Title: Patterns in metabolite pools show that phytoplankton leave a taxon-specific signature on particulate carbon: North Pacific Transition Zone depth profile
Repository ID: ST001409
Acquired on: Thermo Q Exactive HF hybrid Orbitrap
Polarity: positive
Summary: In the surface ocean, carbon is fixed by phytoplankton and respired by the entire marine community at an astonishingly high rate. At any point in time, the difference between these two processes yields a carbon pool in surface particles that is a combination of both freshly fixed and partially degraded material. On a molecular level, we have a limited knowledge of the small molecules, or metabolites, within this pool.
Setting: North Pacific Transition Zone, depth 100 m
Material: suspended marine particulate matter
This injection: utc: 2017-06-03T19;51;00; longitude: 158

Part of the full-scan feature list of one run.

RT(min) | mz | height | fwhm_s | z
9.78 | 140.107 | 2.8e4 | 18 | -
9.78 | 158.096 | 2.7e4 | 38 | -
9.80 | 133.099 | 6.7e4 | 12 | -
9.80 | 469.705 | 3.5e4 | 22 | -
9.80 | 241.004 | 3.4e4 | 17 | -
9.80 | 220.133 | 2.8e4 | 7 | -
9.80 | 181.122 | 2.4e4 | 5 | -
9.81 | 136.076 | 6.2e4 | 36 | -
9.81 | 138.047 | 3.2e4 | 6 | -
9.83 | 219.124 | 3.1e4 | 10 | -
9.83 | 189.123 | 2.9e4 | 11 | -
9.83 | 107.086 | 2.7e4 | 7 | -
9.86 | 245.150 | 3.5e4 | 34 | -
9.86 | 164.093 | 3.0e4 | 19 | -
9.86 | 165.055 | 3.0e4 | 14 | -
9.89 | 249.123 | 2.7e4 | 9 | -
9.91 | 212.258 | 5.0e4 | 15 | -
9.91 | 105.045 | 3.7e4 | 31 | -
9.91 | 539.227 | 2.9e4 | 47 | -
9.91 | 155.107 | 2.6e4 | 16 | -
9.91 | 172.097 | 2.3e4 | 10 | -
9.92 | 147.100 | 1.6e5 | 31 | -
9.92 | 238.111 | 4.3e4 | 12 | -
9.92 | 175.087 | 3.7e4 | 74 | -
9.92 | 121.076 | 2.7e4 | 15 | -
9.92 | 336.181 | 2.5e4 | 7 | -
9.92 | 153.074 | 2.4e4 | 12 | -
9.94 | 179.126 | 6.2e4 | 38 | -
9.94 | 166.053 | 4.3e4 | 45 | -
9.94 | 184.108 | 3.2e4 | 38 | -
9.95 | 157.170 | 1.4e5 | 49 | -
9.95 | 169.072 | 3.0e4 | 7 | -
9.98 | 176.128 | 4.0e4 | 19 | -
9.98 | 252.144 | 3.2e4 | 11 | -
9.98 | 524.216 | 3.0e4 | 23 | -
9.98 | 172.153 | 2.8e4 | 33 | -
9.98 | 115.050 | 2.6e4 | 9 | -
9.98 | 158.092 | 2.3e4 | 11 | -
10.00 | 131.070 | 8.8e4 | 8 | -
10.00 | 98.080 | 2.3e4 | 4 | -
10.00 | 93.045 | 2.3e4 | 29 | -
10.01 | 191.128 | 3.3e4 | 51 | -
10.01 | 138.091 | 2.8e4 | 20 | -
10.03 | 194.093 | 4.1e4 | 18 | -
10.03 | 108.056 | 2.8e4 | 5 | -
10.04 | 223.096 | 2.3e4 | 7 | -
10.06 | 147.047 | 3.8e4 | 26 | -
10.07 | 142.061 | 3.8e4 | 10 | -
10.07 | 227.531 | 3.5e4 | 9 | -
10.09 | 136.047 | 1.3e5 | 10 | -
10.09 | 63.027 | 7.6e4 | 6 | -
10.10 | 179.074 | 6.9e4 | 9 | -
10.12 | 164.126 | 4.4e4 | 36 | -
10.12 | 155.118 | 3.3e4 | 30 | -
10.12 | 759.013 | 3.0e4 | 25 | -
10.12 | 185.092 | 3.0e4 | 29 | -
10.12 | 724.015 | 2.7e4 | 10 | -
10.12 | 151.112 | 2.4e4 | 13 | -
10.12 | 173.128 | 2.4e4 | 14 | -
10.12 | 370.234 | 2.3e4 | 13 | -
10.13 | 716.025 | 7.3e4 | 30 | -
10.13 | 722.016 | 4.3e4 | 52 | -
10.13 | 221.129 | 3.7e4 | 15 | -
10.13 | 126.055 | 2.8e4 | 9 | -
10.15 | 161.092 | 5.4e4 | 12 | -
10.15 | 162.103 | 3.7e4 | 44 | -
10.15 | 211.097 | 2.3e4 | 26 | -
10.17 | 242.223 | 1.2e5 | 27 | -
10.17 | 122.547 | 3.4e4 | 45 | -
10.18 | 755.096 | 3.5e4 | 29 | -
10.18 | 259.255 | 2.9e4 | 6 | -
10.18 | 107.086 | 2.6e4 | 29 | -
10.20 | 174.113 | 1.1e5 | 39 | -
10.20 | 720.020 | 7.6e4 | 54 | -
10.20 | 182.129 | 3.2e4 | 6 | -
10.20 | 105.045 | 2.5e4 | 22 | -
10.21 | 182.094 | 6.7e4 | 9 | -
10.21 | 196.144 | 3.7e4 | 80 | -
10.21 | 89.110 | 3.4e4 | 12 | -
10.21 | 185.128 | 3.4e4 | 12 | -
10.23 | 274.274 | 2.9e4 | 31 | -
10.24 | 228.069 | 3.1e4 | 17 | -
10.26 | 524.562 | 4.1e4 | 6 | -
10.26 | 757.016 | 4.0e4 | 8 | -
10.26 | 146.081 | 2.6e4 | 10 | -
10.26 | 95.086 | 2.5e4 | 11 | -
10.26 | 168.961 | 2.4e4 | 17 | -
10.27 | 150.092 | 3.5e4 | 23 | -
10.27 | 149.112 | 2.9e4 | 24 | -
10.29 | 105.034 | 2.9e4 | 13 | -
10.30 | 718.022 | 9.1e4 | 57 | -
10.30 | 166.053 | 4.9e4 | 20 | -
10.30 | 223.116 | 3.1e4 | 13 | -
10.30 | 166.109 | 2.6e4 | 14 | -
10.32 | 229.122 | 4.2e4 | 23 | -
10.32 | 89.110 | 2.6e4 | 17 | -
10.33 | 246.097 | 7.5e4 | 8 | -
10.33 | 423.183 | 6.0e4 | 16 | -
10.33 | 759.090 | 3.8e4 | 39 | -
10.33 | 239.128 | 3.2e4 | 15 | -
10.33 | 335.128 | 3.1e4 | 11 | -
10.33 | 191.164 | 2.7e4 | 7 | -
10.33 | 128.071 | 2.6e4 | 13 | -
10.35 | 170.092 | 2.9e4 | 5 | -
10.35 | 755.019 | 2.8e4 | 28 | -
10.35 | 172.153 | 2.5e4 | 21 | -
10.36 | 167.082 | 3.0e4 | 22 | -
10.36 | 169.072 | 2.8e4 | 11 | -
10.36 | 149.071 | 2.8e4 | 14 | -
10.38 | 143.154 | 7.2e4 | 27 | -
10.38 | 337.125 | 3.4e4 | 10 | -
10.38 | 158.096 | 3.0e4 | 25 | -
10.39 | 195.077 | 7.7e4 | 9 | -
10.39 | 272.134 | 3.1e4 | 6 | -
10.41 | 107.061 | 3.8e4 | 24 | -
10.41 | 755.096 | 3.4e4 | 12 | -
10.41 | 757.016 | 3.1e4 | 17 | -
10.41 | 150.091 | 2.5e4 | 8 | -
10.42 | 228.207 | 3.9e4 | 12 | -
10.42 | 223.192 | 3.7e4 | 14 | -
10.42 | 475.705 | 3.2e4 | 7 | -
10.42 | 217.107 | 3.0e4 | 29 | -
10.42 | 168.961 | 2.9e4 | 9 | -
10.42 | 370.234 | 2.7e4 | 8 | -
10.44 | 447.692 | 5.7e4 | 89 | -
10.44 | 212.324 | 2.7e4 | 24 | -
10.44 | 278.211 | 2.7e4 | 8 | -
10.46 | 288.290 | 3.6e4 | 45 | -
10.47 | 423.546 | 4.5e4 | 7 | -
10.47 | 180.159 | 4.2e4 | 64 | -
10.47 | 346.038 | 3.8e4 | 37 | -
10.47 | 343.006 | 3.6e4 | 18 | -
10.47 | 152.071 | 2.7e4 | 17 | -
10.47 | 231.123 | 2.7e4 | 6 | -
10.47 | 232.119 | 2.6e4 | 17 | -
10.47 | 211.868 | 2.5e4 | 15 | -
10.49 | 105.091 | 7.1e4 | 36 | -
10.49 | 172.108 | 3.0e4 | 22 | -
10.49 | 141.102 | 2.7e4 | 8 | -
10.49 | 120.102 | 2.7e4 | 12 | -
10.50 | 134.081 | 7.3e4 | 9 | -
10.50 | 203.102 | 3.3e4 | 7 | -
10.50 | 190.097 | 2.6e4 | 23 | -
10.52 | 659.064 | 5.3e4 | 5 | -
10.52 | 757.093 | 3.8e4 | 45 | -
10.52 | 95.086 | 2.8e4 | 9 | -
10.52 | 167.118 | 2.6e4 | 13 | -
10.52 | 136.112 | 2.6e4 | 7 | -
10.53 | 158.118 | 1.2e5 | 9 | -
10.53 | 130.123 | 1.1e5 | 19 | -
10.53 | 259.129 | 5.7e4 | 8 | -
10.53 | 145.061 | 5.5e4 | 9 | -
10.53 | 90.061 | 5.2e4 | 51 | -
10.53 | 148.097 | 5.1e4 | 17 | -
10.53 | 448.193 | 3.6e4 | 13 | -
10.53 | 193.109 | 3.0e4 | 15 | -
10.53 | 194.129 | 2.4e4 | 28 | -
10.55 | 88.064 | 1.3e5 | 34 | -
10.55 | 147.113 | 2.9e4 | 14 | -
10.55 | 194.070 | 2.7e4 | 51 | -
10.55 | 284.047 | 2.7e4 | 11 | -
10.55 | 181.097 | 2.6e4 | 13 | -
10.56 | 135.048 | 5.6e4 | 8 | -
10.56 | 221.129 | 3.6e4 | 16 | -
10.56 | 135.067 | 2.8e4 | 6 | -
10.56 | 399.042 | 2.5e4 | 9 | -
10.56 | 192.113 | 2.5e4 | 8 | -
10.58 | 422.184 | 3.0e4 | 6 | -
10.58 | 109.102 | 2.4e4 | 15 | -
10.59 | 180.038 | 4.1e4 | 21 | -
10.59 | 289.139 | 3.1e4 | 7 | -
10.59 | 231.123 | 2.8e4 | 10 | -
10.59 | 178.097 | 2.7e4 | 7 | -
10.59 | 145.097 | 2.3e4 | 7 | -
10.61 | 122.060 | 2.7e4 | 26 | -
10.62 | 227.531 | 5.0e4 | 16 | -
10.62 | 451.046 | 3.8e4 | 17 | -
10.62 | 228.069 | 3.6e4 | 13 | -
10.62 | 759.091 | 3.2e4 | 8 | -
10.62 | 366.050 | 2.5e4 | 14 | -
10.66 | 143.064 | 3.3e4 | 58 | -
10.66 | 98.097 | 2.8e4 | 22 | -
10.66 | 115.051 | 2.4e4 | 15 | -
10.67 | 189.123 | 4.8e4 | 7 | -
10.67 | 755.096 | 4.1e4 | 10 | -
10.67 | 196.067 | 3.6e4 | 28 | -
10.67 | 741.099 | 3.5e4 | 54 | -
10.67 | 768.067 | 3.4e4 | 24 | -
10.67 | 743.096 | 3.0e4 | 9 | -
10.67 | 107.087 | 2.7e4 | 13 | -
10.69 | 129.139 | 5.4e4 | 18 | -
10.70 | 498.058 | 1.1e5 | 22 | -
10.70 | 686.563 | 5.3e4 | 8 | -
10.70 | 180.102 | 2.6e4 | 7 | -
10.72 | 183.035 | 8.0e4 | 41 | -
10.72 | 559.050 | 5.3e4 | 34 | -
10.72 | 145.076 | 3.4e4 | 15 | -
10.72 | 144.102 | 3.3e4 | 16 | -
10.72 | 181.108 | 2.8e4 | 13 | -
10.73 | 792.571 | 6.9e4 | 21 | -
